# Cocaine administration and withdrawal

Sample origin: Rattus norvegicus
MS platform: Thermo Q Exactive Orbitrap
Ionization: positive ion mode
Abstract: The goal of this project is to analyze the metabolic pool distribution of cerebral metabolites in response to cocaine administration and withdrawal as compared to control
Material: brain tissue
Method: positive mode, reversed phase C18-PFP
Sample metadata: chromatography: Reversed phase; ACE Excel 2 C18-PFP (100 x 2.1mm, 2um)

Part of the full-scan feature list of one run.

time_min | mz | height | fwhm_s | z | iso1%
5.84 | 623.3 | 4.3e4 | 4 | 1 | 64
5.84 | 592.4 | 3.6e4 | 6 | - | -
5.84 | 821.8 | 3.5e4 | 5 | - | -
5.84 | 903.8 | 3.3e4 | 6 | 1 | 75
5.84 | 504.4 | 3.1e4 | 5 | - | -
5.84 | 400.5 | 2.7e4 | 10 | - | -
5.84 | 670.1 | 2.6e4 | 11 | - | -
5.85 | 413.4 | 1.0e5 | 3 | - | -
5.85 | 610.3 | 8.8e4 | 12 | - | -
5.85 | 621.3 | 7.2e4 | 3 | 1 | 55
5.85 | 390.5 | 7.0e4 | 3 | - | -
5.85 | 368.7 | 5.1e4 | 6 | - | -
5.85 | 881.8 | 4.3e4 | 5 | 1 | 81
5.85 | 615.6 | 4.1e4 | 5 | 1 | 45
5.85 | 620.6 | 3.8e4 | 4 | - | -
5.85 | 884.9 | 3.5e4 | 2 | - | -
5.85 | 478.7 | 3.0e4 | 8 | - | -
5.85 | 618.7 | 2.9e4 | 4 | - | -
5.85 | 647.7 | 2.6e4 | 5 | - | -
5.85 | 660.3 | 4.8e4 | 6 | 1 | 51
5.85 | 619.5 | 4.4e4 | 3 | - | -
5.85 | 407.4 | 3.8e4 | 6 | - | -
5.85 | 886.3 | 3.8e4 | 4 | 1 | 90
5.85 | 649.6 | 3.5e4 | 4 | - | -
5.85 | 283.2 | 3.3e4 | 2 | - | -
5.85 | 891.5 | 3.3e4 | 4 | - | -
5.85 | 890.5 | 3.0e4 | 6 | - | -
5.85 | 709.6 | 2.8e4 | 5 | 1 | 62
5.85 | 282.2 | 2.7e4 | 6 | - | -
5.85 | 626.4 | 2.7e4 | 5 | - | -
5.85 | 804.1 | 2.7e4 | 5 | 1 | 63
5.85 | 742.4 | 2.6e4 | 5 | - | -
5.86 | 393.3 | 8.9e4 | 3 | 1 | 24
5.86 | 740.2 | 8.0e4 | 2 | 1 | 39
5.86 | 370.4 | 6.0e4 | 8 | - | -
5.86 | 387.4 | 5.2e4 | 3 | - | -
5.86 | 593.5 | 5.0e4 | 6 | - | -
5.86 | 492.6 | 4.4e4 | 3 | - | -
5.86 | 750.8 | 3.4e4 | 3 | - | -
5.86 | 697.5 | 3.3e4 | 6 | 1 | 61
5.86 | 680.5 | 2.8e4 | 6 | - | -
5.86 | 763.3 | 2.8e4 | 5 | - | -
5.86 | 925.5 | 2.7e4 | 6 | 1 | 73
5.86 | 268.5 | 2.7e4 | 16 | - | -
5.88 | 738.5 | 1.1e5 | 3 | - | -
5.88 | 375.5 | 1.0e5 | 3 | - | -
5.88 | 641.4 | 3.9e4 | 7 | - | -
5.88 | 288.5 | 5.0e4 | 7 | - | -
5.89 | 204.2 | 2.8e4 | 17 | - | -
5.90 | 848.6 | 6.4e4 | 2 | - | -
5.92 | 882.3 | 5.4e4 | 4 | - | -
5.92 | 529.7 | 2.9e4 | 2 | - | -
5.92 | 560.6 | 2.9e4 | 3 | 1 | 48
5.94 | 453.4 | 1.1e5 | 4 | - | -
5.94 | 611.6 | 8.1e4 | 3 | - | -
5.94 | 604.7 | 7.4e4 | 2 | - | -
5.94 | 800.8 | 5.9e4 | 4 | - | -
5.94 | 484.0 | 5.4e4 | 4 | - | -
5.94 | 799.1 | 5.0e4 | 3 | - | -
5.94 | 873.0 | 4.7e4 | 2 | - | -
5.94 | 468.1 | 4.4e4 | 4 | 1 | 47
5.94 | 881.7 | 4.0e4 | 4 | - | -
5.94 | 525.6 | 3.8e4 | 5 | - | -
5.94 | 891.9 | 3.8e4 | 4 | - | -
5.94 | 863.4 | 3.7e4 | 2 | - | -
5.94 | 883.6 | 3.6e4 | 2 | - | -
5.94 | 512.0 | 3.1e4 | 7 | - | -
5.94 | 408.9 | 1.0e5 | 3 | - | -
5.94 | 495.0 | 7.9e4 | 4 | - | -
5.94 | 459.2 | 6.2e4 | 4 | - | -
5.94 | 510.7 | 6.1e4 | 4 | - | -
5.94 | 483.3 | 5.4e4 | 2 | - | -
5.94 | 511.3 | 4.6e4 | 3 | 1 | 48
5.94 | 795.3 | 3.8e4 | 4 | 1 | 61
5.94 | 890.6 | 3.3e4 | 4 | - | -
5.94 | 888.4 | 3.2e4 | 10 | - | -
5.94 | 917.4 | 2.9e4 | 4 | - | -
5.94 | 429.5 | 2.7e4 | 3 | - | -
5.95 | 826.6 | 1.1e5 | 3 | 1 | 48
5.95 | 495.5 | 1.1e5 | 4 | - | -
5.95 | 603.5 | 9.8e4 | 3 | - | -
5.95 | 618.9 | 9.4e4 | 3 | - | -
5.95 | 819.4 | 9.0e4 | 4 | 1 | 27
5.95 | 439.5 | 8.1e4 | 4 | - | -
5.95 | 265.0 | 7.8e4 | 4 | - | -
5.95 | 816.9 | 7.1e4 | 2 | 1 | 65
5.95 | 527.1 | 5.5e4 | 4 | - | -
5.95 | 752.5 | 5.4e4 | 2 | - | -
5.95 | 681.7 | 4.7e4 | 2 | - | -
5.95 | 729.0 | 4.4e4 | 3 | - | -
5.95 | 430.0 | 3.5e4 | 4 | - | -
5.95 | 930.2 | 3.4e4 | 2 | 1 | 45
5.95 | 860.3 | 3.0e4 | 2 | - | -
5.95 | 932.3 | 3.0e4 | 2 | - | -
5.95 | 856.4 | 2.9e4 | 3 | - | -
5.95 | 887.6 | 2.9e4 | 21 | - | -
5.96 | 624.2 | 9.8e4 | 3 | - | -
5.96 | 818.9 | 9.3e4 | 3 | - | -
5.96 | 728.3 | 8.6e4 | 3 | 1 | 37
5.96 | 527.9 | 7.9e4 | 4 | - | -
5.96 | 825.8 | 7.3e4 | 5 | - | -
5.96 | 153.2 | 7.3e4 | 3 | - | -
5.96 | 891.2 | 6.3e4 | 4 | - | -
5.96 | 453.1 | 6.2e4 | 6 | - | -
5.96 | 888.9 | 3.9e4 | 4 | 1 | 85
5.96 | 892.9 | 3.8e4 | 3 | - | -
5.96 | 881.2 | 3.8e4 | 4 | - | -
5.96 | 680.9 | 3.6e4 | 3 | - | -
5.96 | 674.1 | 3.6e4 | 2 | 1 | 67
5.96 | 943.2 | 3.1e4 | 7 | - | -
5.96 | 877.1 | 2.9e4 | 3 | - | -
5.97 | 438.9 | 1.1e5 | 2 | - | -
5.97 | 625.3 | 1.1e5 | 3 | - | -
5.97 | 439.9 | 8.2e4 | 5 | 1 | 35
5.97 | 528.5 | 7.9e4 | 3 | 1 | 33
5.97 | 626.0 | 6.9e4 | 2 | 1 | 29
5.97 | 497.2 | 4.1e4 | 3 | - | -
5.97 | 531.2 | 3.0e4 | 4 | - | -
5.97 | 427.0 | 6.6e4 | 2 | - | -
5.97 | 508.2 | 3.7e4 | 6 | - | -
5.97 | 530.2 | 3.5e4 | 4 | - | -
5.97 | 738.4 | 3.0e4 | 14 | - | -
5.97 | 668.6 | 2.8e4 | 3 | - | -
5.98 | 503.2 | 1.1e5 | 3 | 1 | 36
5.98 | 505.2 | 8.5e4 | 3 | 1 | 44
5.98 | 507.4 | 6.4e4 | 3 | - | -
5.98 | 428.0 | 4.4e4 | 4 | - | -
5.98 | 429.1 | 2.9e4 | 7 | - | -
5.99 | 426.2 | 6.4e4 | 6 | - | -
5.99 | 688.3 | 3.3e4 | 6 | 1 | 54
5.99 | 536.3 | 2.8e4 | 6 | - | -
5.99 | 305.0 | 2.8e4 | 10 | - | -
6.00 | 202.0 | 4.5e4 | 52 | - | -
6.00 | 320.8 | 3.6e4 | 7 | - | -
6.00 | 690.2 | 3.6e4 | 3 | 1 | 59
6.00 | 595.3 | 3.1e4 | 15 | - | -
6.00 | 440.3 | 3.0e4 | 4 | - | -
6.00 | 319.8 | 2.6e4 | 4 | - | -
6.01 | 314.0 | 8.1e4 | 5 | - | -
6.01 | 260.2 | 4.4e4 | 5 | - | -
6.01 | 316.8 | 4.1e4 | 5 | - | -
6.01 | 285.0 | 3.2e4 | 7 | - | -
6.01 | 325.0 | 3.2e4 | 5 | - | -
6.01 | 230.9 | 3.1e4 | 4 | - | -
6.01 | 424.4 | 3.1e4 | 6 | - | -
6.01 | 693.2 | 2.8e4 | 5 | 1 | 57
6.01 | 190.2 | 2.8e4 | 7 | - | -
6.02 | 274.2 | 9.3e4 | 4 | - | -
6.02 | 251.1 | 8.3e4 | 17 | - | -
6.02 | 254.8 | 8.2e4 | 6 | - | -
6.02 | 200.2 | 8.1e4 | 4 | - | -
6.02 | 300.9 | 6.8e4 | 4 | - | -
6.02 | 271.0 | 5.5e4 | 6 | - | -
6.02 | 286.9 | 5.3e4 | 3 | - | -
6.02 | 532.2 | 4.4e4 | 5 | - | -
6.02 | 302.1 | 4.4e4 | 4 | - | -
6.02 | 665.7 | 4.0e4 | 5 | - | -
6.02 | 535.7 | 3.8e4 | 5 | - | -
6.02 | 356.9 | 3.7e4 | 4 | - | -
6.02 | 534.3 | 3.7e4 | 5 | - | -
6.02 | 267.1 | 3.3e4 | 10 | - | -
6.02 | 392.8 | 3.2e4 | 5 | - | -
6.02 | 537.0 | 3.1e4 | 2 | - | -
6.02 | 382.9 | 3.1e4 | 7 | - | -
6.02 | 354.5 | 3.0e4 | 5 | - | -
6.02 | 563.4 | 3.0e4 | 2 | - | -
6.02 | 227.1 | 3.0e4 | 20 | - | -
6.02 | 232.9 | 2.8e4 | 4 | - | -
6.02 | 245.1 | 2.8e4 | 5 | - | -
6.02 | 277.0 | 2.8e4 | 6 | - | -
6.02 | 241.0 | 2.7e4 | 29 | - | -
6.02 | 334.8 | 1.0e5 | 4 | 1 | 16
6.02 | 300.2 | 9.9e4 | 7 | - | -
6.02 | 314.8 | 8.2e4 | 4 | 1 | 35
6.02 | 274.9 | 7.8e4 | 5 | - | -
6.02 | 262.9 | 7.3e4 | 3 | - | -
6.02 | 256.2 | 7.0e4 | 3 | - | -
6.02 | 287.4 | 5.2e4 | 2 | - | -
6.02 | 318.8 | 3.9e4 | 6 | - | -
6.02 | 191.2 | 3.7e4 | 14 | - | -
6.02 | 384.9 | 3.7e4 | 4 | - | -
6.02 | 422.4 | 3.4e4 | 4 | - | -
6.02 | 581.5 | 3.3e4 | 5 | - | -
6.02 | 249.1 | 3.3e4 | 3 | - | -
6.02 | 312.2 | 3.3e4 | 3 | - | -
6.02 | 428.5 | 3.3e4 | 5 | - | -
6.02 | 308.8 | 3.0e4 | 4 | - | -
6.02 | 296.1 | 3.0e4 | 4 | - | -
6.02 | 592.3 | 2.9e4 | 13 | - | -
6.02 | 553.6 | 2.8e4 | 4 | - | -
6.02 | 425.1 | 2.7e4 | 9 | - | -
6.02 | 246.9 | 2.7e4 | 7 | - | -
6.02 | 552.3 | 2.7e4 | 3 | - | -
6.02 | 318.0 | 2.7e4 | 6 | - | -
6.03 | 242.9 | 8.1e4 | 5 | 1 | 21
6.03 | 203.0 | 7.9e4 | 5 | - | -
6.03 | 96.3 | 7.5e4 | 4 | - | -
6.03 | 313.0 | 6.3e4 | 4 | - | -
6.03 | 260.8 | 4.6e4 | 6 | - | -
6.03 | 262.1 | 4.6e4 | 4 | - | -
6.03 | 273.1 | 4.5e4 | 5 | - | -
6.03 | 302.7 | 4.2e4 | 5 | - | -
6.03 | 299.1 | 4.0e4 | 5 | - | -
6.03 | 229.1 | 3.6e4 | 4 | - | -
6.03 | 390.6 | 3.5e4 | 5 | - | -
6.03 | 322.8 | 3.3e4 | 5 | - | -
6.03 | 605.5 | 3.1e4 | 7 | - | -
6.03 | 548.3 | 3.1e4 | 2 | - | -
6.03 | 248.8 | 3.1e4 | 4 | - | -
6.03 | 307.9 | 2.7e4 | 5 | - | -
6.03 | 160.3 | 6.1e4 | 6 | - | -
6.03 | 242.5 | 4.9e4 | 2 | - | -
6.03 | 232.1 | 3.3e4 | 6 | - | -
6.03 | 192.1 | 3.1e4 | 40 | - | -
6.03 | 281.1 | 2.8e4 | 3 | - | -
6.04 | 610.3 | 7.2e4 | 17 | - | -
6.04 | 268.1 | 5.2e4 | 5 | - | -
6.04 | 237.1 | 3.9e4 | 22 | - | -
6.04 | 527.5 | 3.1e4 | 4 | - | -
6.05 | 899.5 | 6.0e4 | 15 | - | -
6.05 | 613.4 | 2.7e4 | 9 | - | -
6.06 | 824.5 | 6.8e4 | 15 | - | -
6.06 | 234.0 | 6.0e4 | 28 | - | -
6.06 | 384.3 | 3.2e4 | 6 | - | -
6.06 | 925.5 | 3.2e4 | 14 | - | -
6.06 | 948.5 | 3.1e4 | 12 | - | -
6.06 | 927.5 | 2.9e4 | 2 | - | -
6.06 | 390.1 | 2.7e4 | 7 | - | -
6.06 | 569.5 | 2.6e4 | 3 | - | -
6.07 | 568.5 | 3.4e4 | 3 | - | -
6.07 | 567.3 | 3.2e4 | 6 | - | -
6.08 | 369.4 | 8.7e4 | 12 | - | -
6.08 | 898.5 | 8.3e4 | 16 | - | -
6.08 | 872.5 | 6.6e4 | 6 | - | -
6.08 | 414.9 | 5.1e4 | 4 | 1 | 38
6.08 | 638.2 | 4.6e4 | 4 | - | -
6.08 | 602.4 | 3.9e4 | 13 | - | -
6.08 | 489.4 | 3.8e4 | 2 | 1 | 49
6.08 | 405.0 | 3.6e4 | 4 | - | -
6.08 | 393.2 | 3.0e4 | 6 | - | -
6.08 | 403.1 | 3.0e4 | 7 | - | -
6.08 | 566.3 | 2.8e4 | 10 | - | -
6.08 | 435.8 | 2.8e4 | 8 | - | -
6.09 | 410.0 | 5.1e4 | 2 | - | -
6.09 | 607.6 | 4.5e4 | 12 | - | -
6.09 | 886.4 | 3.1e4 | 18 | - | -
6.09 | 593.4 | 3.1e4 | 5 | - | -
6.09 | 568.1 | 2.9e4 | 5 | - | -
6.10 | 658.3 | 5.1e4 | 5 | 1 | 54
6.10 | 591.3 | 4.5e4 | 8 | - | -
6.10 | 370.5 | 4.3e4 | 18 | - | -
6.10 | 414.4 | 4.1e4 | 5 | - | -
6.11 | 281.9 | 7.3e4 | 3 | - | -
6.11 | 874.5 | 3.7e4 | 14 | - | -
6.11 | 692.1 | 3.6e4 | 15 | - | -
6.11 | 637.4 | 3.2e4 | 7 | - | -
6.12 | 338.4 | 9.2e4 | 3 | 1 | 36
6.12 | 643.1 | 4.4e4 | 12 | - | -
6.12 | 641.4 | 4.3e4 | 11 | - | -
6.12 | 701.2 | 3.2e4 | 5 | - | -
6.12 | 923.6 | 3.0e4 | 8 | - | -
6.12 | 604.3 | 4.5e4 | 17 | - | -
6.12 | 580.3 | 2.8e4 | 15 | - | -
6.12 | 962.2 | 2.6e4 | 5 | - | -
6.13 | 872.4 | 5.7e4 | 8 | - | -
6.13 | 636.3 | 4.3e4 | 13 | - | -
6.13 | 922.5 | 3.0e4 | 18 | - | -
6.14 | 642.1 | 8.9e4 | 12 | - | -
6.14 | 667.3 | 8.5e4 | 16 | - | -
6.14 | 700.2 | 5.4e4 | 2 | - | -
6.14 | 312.2 | 2.9e4 | 10 | - | -
6.14 | 598.3 | 2.7e4 | 10 | - | -
6.15 | 850.5 | 3.5e4 | 16 | - | -
6.15 | 821.8 | 4.2e4 | 8 | - | -
6.15 | 286.9 | 3.5e4 | 16 | - | -
6.15 | 376.1 | 3.3e4 | 14 | - | -
6.15 | 684.3 | 3.2e4 | 5 | 1 | 60
6.15 | 388.1 | 2.9e4 | 16 | - | -
6.15 | 546.2 | 2.8e4 | 5 | - | -
6.15 | 391.1 | 2.6e4 | 12 | - | -
6.16 | 423.1 | 5.3e4 | 4 | - | -
6.16 | 699.8 | 3.3e4 | 4 | - | -
6.17 | 605.4 | 3.8e4 | 16 | - | -
6.18 | 669.1 | 5.6e4 | 13 | 1 | 47
6.18 | 300.9 | 4.3e4 | 7 | - | -
6.18 | 299.8 | 4.2e4 | 5 | - | -
6.18 | 897.8 | 3.0e4 | 5 | - | -
6.18 | 606.4 | 4.8e4 | 16 | - | -
6.18 | 873.5 | 4.1e4 | 16 | - | -
6.18 | 872.0 | 4.0e4 | 3 | - | -
6.18 | 847.8 | 3.9e4 | 4 | - | -
6.18 | 864.4 | 2.7e4 | 4 | - | -
6.19 | 267.0 | 3.5e4 | 10 | - | -
6.19 | 900.5 | 3.5e4 | 18 | 1 | 41
6.20 | 665.6 | 6.4e4 | 5 | - | -
6.20 | 924.5 | 3.7e4 | 14 | - | -
6.20 | 394.5 | 3.2e4 | 5 | - | -
6.21 | 141.2 | 7.7e4 | 9 | - | -
6.21 | 288.9 | 7.1e4 | 5 | - | -
6.21 | 689.4 | 3.1e4 | 5 | 1 | 71
6.21 | 875.5 | 2.8e4 | 17 | - | -
6.21 | 600.4 | 2.6e4 | 5 | - | -
6.22 | 281.9 | 7.0e4 | 5 | - | -
6.22 | 218.2 | 4.0e4 | 21 | - | -
6.23 | 313.4 | 3.1e4 | 5 | - | -
6.23 | 594.0 | 2.7e4 | 4 | - | -
6.24 | 423.1 | 7.1e4 | 2 | 1 | 32
6.24 | 253.1 | 3.4e4 | 8 | - | -
6.24 | 630.3 | 2.9e4 | 7 | - | -
6.24 | 266.0 | 2.9e4 | 9 | - | -
6.24 | 278.9 | 4.6e4 | 16 | - | -
6.24 | 391.3 | 2.7e4 | 4 | - | -
6.25 | 204.1 | 1.0e5 | 4 | - | -
6.25 | 105.1 | 7.4e4 | 4 | - | -
6.25 | 88.2 | 3.3e4 | 9 | - | -
6.25 | 306.9 | 3.1e4 | 7 | - | -
6.25 | 261.0 | 2.9e4 | 4 | - | -
6.25 | 332.8 | 2.8e4 | 7 | - | -
6.25 | 865.7 | 2.8e4 | 9 | - | -
6.26 | 174.1 | 8.1e4 | 3 | - | -
6.26 | 326.7 | 5.3e4 | 2 | - | -
6.26 | 223.1 | 5.1e4 | 38 | - | -
6.26 | 305.8 | 4.0e4 | 3 | - | -
6.26 | 277.0 | 3.4e4 | 3 | - | -
6.26 | 318.6 | 3.2e4 | 5 | - | -
6.26 | 214.0 | 3.0e4 | 13 | - | -
6.26 | 272.0 | 3.0e4 | 12 | - | -
6.26 | 231.0 | 2.9e4 | 3 | - | -
6.26 | 935.3 | 2.6e4 | 3 | - | -
6.27 | 304.0 | 5.3e4 | 7 | - | -
6.27 | 254.2 | 3.7e4 | 7 | - | -
6.27 | 219.1 | 3.5e4 | 12 | - | -
6.27 | 128.2 | 3.4e4 | 21 | - | -
6.27 | 252.1 | 3.1e4 | 16 | - | -
6.27 | 220.1 | 5.0e4 | 11 | - | -
6.27 | 297.0 | 3.9e4 | 11 | - | -
6.28 | 212.0 | 6.8e4 | 2 | - | -
6.28 | 123.2 | 3.5e4 | 13 | - | -
6.28 | 221.2 | 3.3e4 | 13 | - | -
6.28 | 285.9 | 3.2e4 | 7 | - | -
6.28 | 225.0 | 2.7e4 | 28 | - | -
6.29 | 193.2 | 5.4e4 | 23 | - | -
6.30 | 295.0 | 8.4e4 | 4 | - | -
6.30 | 295.9 | 4.4e4 | 10 | - | -
6.30 | 216.2 | 3.5e4 | 14 | - | -
6.30 | 279.9 | 3.0e4 | 17 | - | -
6.31 | 297.8 | 3.5e4 | 8 | - | -
6.31 | 292.9 | 3.3e4 | 10 | - | -
6.31 | 308.9 | 3.9e4 | 9 | - | -
6.31 | 293.9 | 3.3e4 | 12 | - | -
6.31 | 281.0 | 3.1e4 | 12 | - | -
6.31 | 261.9 | 2.9e4 | 22 | - | -
6.32 | 298.9 | 2.6e4 | 12 | - | -
6.33 | 224.0 | 6.4e4 | 16 | - | -
6.36 | 309.8 | 2.9e4 | 17 | - | -
6.40 | 209.2 | 8.1e4 | 26 | - | -
6.43 | 275.9 | 2.7e4 | 6 | - | -
6.45 | 210.8 | 8.2e4 | 27 | - | -
6.50 | 95.3 | 3.2e4 | 18 | - | -
6.56 | 95.7 | 5.9e4 | 3 | - | -
